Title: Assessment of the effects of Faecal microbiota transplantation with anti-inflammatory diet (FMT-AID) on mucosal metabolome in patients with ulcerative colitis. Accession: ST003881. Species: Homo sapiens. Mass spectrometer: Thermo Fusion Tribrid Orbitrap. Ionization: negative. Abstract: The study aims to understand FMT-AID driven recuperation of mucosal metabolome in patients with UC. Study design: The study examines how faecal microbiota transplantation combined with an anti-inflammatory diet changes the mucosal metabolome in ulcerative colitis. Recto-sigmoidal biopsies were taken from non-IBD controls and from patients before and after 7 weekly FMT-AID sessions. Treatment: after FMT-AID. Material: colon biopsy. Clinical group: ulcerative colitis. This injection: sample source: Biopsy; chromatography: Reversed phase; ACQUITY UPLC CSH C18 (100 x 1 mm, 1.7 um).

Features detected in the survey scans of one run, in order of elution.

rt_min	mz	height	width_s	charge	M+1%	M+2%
2.76	387.985	8.6e4	34	1	11	-
2.76	88.988	8.3e4	108	-	-	-
2.76	157.901	7.3e4	66	-	-	-
2.76	226.918	3.0e4	87	-	-	-
2.76	118.998	1.2e4	110	-	-	-
2.76	105.960	9.8e3	78	-	-	-
2.79	72.993	4.6e4	142	-	-	-
2.79	437.967	1.9e4	9	-	-	-
2.79	270.098	1.4e4	20	-	-	-
2.82	164.947	6.0e4	94	-	-	-
2.82	186.904	4.1e4	55	-	-	-
2.82	178.880	2.3e4	51	-	-	-
2.82	146.923	2.1e4	14	-	-	-
2.82	455.972	2.0e4	21	-	-	-
2.85	239.067	9.1e4	21	1	12	-
2.85	199.881	2.4e4	34	-	-	-
2.85	281.950	1.8e4	9	-	-	-
2.85	202.916	1.7e4	41	-	-	-
2.85	235.945	1.4e4	9	-	-	-
2.85	168.981	1.2e4	210	-	-	-
2.88	174.023	1.2e4	7	-	-	-
2.88	229.083	1.1e4	16	-	-	-
2.88	180.879	1.1e4	51	-	-	-
2.91	336.060	9.6e4	14	1	10	-
2.91	164.957	4.7e4	87	-	-	-
2.91	368.999	4.3e4	167	-	-	-
2.91	364.988	2.6e4	18	-	-	-
2.91	248.900	1.9e4	74	-	-	-
2.91	251.938	1.0e4	71	-	-	-
2.91	148.962	9.8e3	60	-	-	-
2.91	242.011	9.8e3	9	-	-	-
2.94	182.998	9.1e4	20	-	-	-
2.94	360.971	3.0e4	83	-	-	-
2.94	348.993	2.0e4	12	-	-	-
2.94	214.988	2.0e4	32	-	-	-
2.94	417.174	1.4e4	18	-	-	-
2.94	167.003	1.4e4	11	-	-	-
2.94	422.963	1.2e4	51	-	-	-
2.97	171.027	1.4e5	11	-	-	-
2.97	232.998	4.6e4	11	-	-	-
2.97	247.963	3.2e4	11	-	-	-
2.97	180.983	3.1e4	16	-	-	-
2.97	300.986	1.8e4	11	-	-	-
2.97	239.015	1.6e4	7	-	-	-
2.97	185.963	1.3e4	11	-	-	-
2.97	189.932	1.2e4	80	-	-	-
3.00	284.021	5.5e4	12	-	-	-
3.00	105.017	4.0e4	76	-	-	-
3.00	303.084	3.4e4	27	-	-	-
3.00	301.011	1.5e4	11	-	-	-
3.00	241.892	1.3e4	62	-	-	-
3.00	345.992	1.3e4	9	-	-	-
3.00	145.087	1.1e4	235	-	-	-
3.00	305.932	1.0e4	48	-	-	-
3.03	495.183	1.3e4	16	-	-	-
3.03	198.993	1.2e4	25	-	-	-
3.06	142.914	2.6e4	59	-	-	-
3.06	151.023	2.5e4	73	-	-	-
3.06	179.936	1.9e4	71	-	-	-
3.06	316.948	1.8e4	74	-	-	-
3.06	226.928	1.5e4	73	-	-	-
3.06	143.071	1.3e4	219	-	-	-
3.06	160.893	1.2e4	126	-	-	-
3.06	375.878	1.1e4	64	-	-	-
3.06	176.960	1.1e4	85	-	-	-
3.06	143.933	1.1e4	64	-	-	-
3.06	237.930	1.0e4	69	-	-	-
3.09	307.891	1.8e4	67	-	-	-
3.09	275.919	1.7e4	66	-	-	-
3.09	352.854	1.5e4	67	-	-	-
3.09	159.894	1.2e4	78	-	-	-
3.09	391.901	1.2e4	67	-	-	-
3.09	176.875	1.1e4	44	-	-	-
3.09	579.027	9.7e3	80	-	-	-
3.12	161.045	1.3e5	18	1	6	-
3.12	361.091	1.0e5	18	1	13	-
3.12	146.938	3.2e4	73	-	-	-
3.12	142.996	2.8e4	83	-	-	-
3.12	225.897	2.6e4	71	-	-	-
3.12	261.851	1.7e4	69	-	-	-
3.12	257.078	1.6e4	16	-	-	-
3.12	231.135	1.5e4	32	-	-	-
3.12	155.874	1.5e4	53	-	-	-
3.12	291.865	1.3e4	66	-	-	-
3.12	378.081	1.1e4	23	-	-	-
3.15	374.068	3.8e4	18	-	-	-
3.15	205.933	2.0e4	73	-	-	-
3.15	162.893	1.8e4	74	-	-	-
3.15	351.062	1.5e4	16	-	-	-
3.15	142.953	1.4e4	51	-	-	-
3.15	232.945	1.1e4	74	-	-	-
3.15	330.131	1.0e4	12	-	-	-
3.15	219.931	9.7e3	69	-	-	-
3.18	257.914	2.6e4	69	-	-	-
3.18	289.141	1.1e4	18	-	-	-
3.18	190.072	9.6e3	14	-	-	-
3.21	159.939	7.7e4	73	-	-	-
3.21	633.127	7.0e4	14	1	19	-
3.21	204.942	3.2e4	71	-	-	-
3.21	234.038	2.2e4	11	-	-	-
3.21	204.967	1.5e4	85	-	-	-
3.21	649.092	1.2e4	14	-	-	-
3.24	98.956	3.6e4	318	-	-	-
3.24	196.062	2.1e4	12	-	-	-
3.24	357.124	1.8e4	37	-	-	-
3.24	655.109	1.5e4	14	-	-	-
3.24	664.057	1.2e4	12	-	-	-
3.27	214.049	8.1e4	299	-	-	-
3.27	207.015	6.8e4	165	-	-	-
3.27	151.008	4.0e4	11	-	-	-
3.27	344.146	3.3e4	35	-	-	-
3.27	125.035	2.5e4	20	-	-	-
3.27	332.998	1.2e4	14	-	-	-
3.27	208.935	1.2e4	59	-	-	-
3.27	118.933	1.1e4	429	-	-	-
3.27	215.140	1.0e4	16	-	-	-
3.29	190.928	6.7e4	73	-	-	-
3.29	303.914	3.9e4	69	-	-	-
3.29	161.936	3.5e4	74	-	-	-
3.29	91.013	3.4e4	14	-	-	-
3.29	203.946	1.8e4	57	-	-	-
3.29	199.072	1.8e4	12	-	-	-
3.29	231.099	1.3e4	9	-	-	-
3.29	197.902	1.2e4	69	-	-	-
3.29	361.137	1.0e4	25	-	-	-
3.29	156.030	1.0e4	85	-	-	-
3.32	353.896	2.2e4	67	-	-	-
3.32	332.125	2.2e4	18	-	-	-
3.32	246.887	2.0e4	82	-	-	-
3.32	194.924	2.0e4	71	-	-	-
3.32	372.902	1.6e4	67	-	-	-
3.32	318.131	1.0e4	11	-	-	-
3.35	145.931	1.1e5	78	-	-	-
3.35	147.066	5.4e4	18	-	-	-
3.35	198.936	4.8e4	74	-	-	-
3.35	90.994	4.0e4	30	-	-	-
3.35	102.020	1.7e4	362	-	-	-
3.35	472.166	1.6e4	12	-	-	-
3.35	322.887	9.6e3	59	-	-	-
3.38	335.891	4.4e4	67	-	-	-
3.38	241.883	2.6e4	67	-	-	-
3.38	236.930	2.2e4	67	-	-	-
3.38	158.941	1.9e4	73	-	-	-
3.38	218.067	1.6e4	18	-	-	-
3.41	192.929	4.9e4	71	-	-	-
3.41	223.119	3.8e4	11	-	-	-
3.41	309.109	3.5e4	20	-	-	-
3.41	186.929	2.3e4	74	-	-	-
3.41	378.919	2.2e4	71	-	-	-
3.41	173.926	2.1e4	74	-	-	-
3.41	410.032	2.0e4	37	-	-	-
3.41	239.044	1.3e4	82	-	-	-
3.41	291.884	1.2e4	67	-	-	-
3.41	269.124	1.0e4	9	-	-	-
3.41	333.131	9.9e3	9	-	-	-
3.44	242.944	1.6e5	80	-	-	-
3.44	239.903	9.7e4	69	-	-	-
3.44	285.909	9.6e4	71	-	-	-
3.44	219.078	5.8e4	11	-	-	-
3.44	303.055	2.9e4	43	-	-	-
3.44	383.115	2.4e4	14	-	-	-
3.44	209.927	1.3e4	98	-	-	-
3.44	289.886	1.1e4	64	-	-	-
3.44	156.895	1.0e4	76	-	-	-
3.44	372.974	1.0e4	43	-	-	-
3.47	310.931	5.3e4	74	-	-	-
3.47	184.916	2.7e4	78	-	-	-
3.47	365.884	1.9e4	69	-	-	-
3.47	228.997	1.8e4	98	-	-	-
3.47	342.000	1.6e4	192	-	-	-
3.47	419.988	1.1e4	44	-	-	-
3.47	193.062	1.0e4	18	-	-	-
3.47	446.906	1.0e4	62	-	-	-
3.50	342.044	1.2e5	48	1	14	-
3.50	146.966	5.5e4	59	-	-	-
3.50	236.068	3.7e4	9	-	-	-
3.50	418.980	1.6e4	44	-	-	-
3.50	358.126	1.4e4	12	-	-	-
3.50	248.078	1.4e4	30	-	-	-
3.50	418.030	1.3e4	51	-	-	-
3.50	150.026	1.0e4	66	-	-	-
3.50	496.242	1.0e4	21	-	-	-
3.50	114.990	1.0e4	80	-	-	-
3.53	292.140	1.2e5	21	1	14	-
3.53	305.018	5.3e4	74	-	-	-
3.53	248.961	4.8e4	76	-	-	-
3.53	233.931	3.2e4	71	-	-	-
3.53	344.999	2.6e4	206	-	-	-
3.53	146.923	2.6e4	59	-	-	-
3.53	404.015	2.3e4	44	-	-	-
3.53	201.088	2.1e4	11	-	-	-
3.53	360.128	1.8e4	18	-	-	-
3.53	73.970	1.8e4	208	-	-	-
3.53	258.916	1.4e4	71	-	-	-
3.53	240.052	1.3e4	46	-	-	-
3.53	378.044	1.0e4	30	-	-	-
3.53	201.077	9.9e3	14	-	-	-
3.53	232.915	9.6e3	69	-	-	-
3.56	312.073	4.3e4	44	-	-	-
3.56	91.013	3.4e4	21	-	-	-
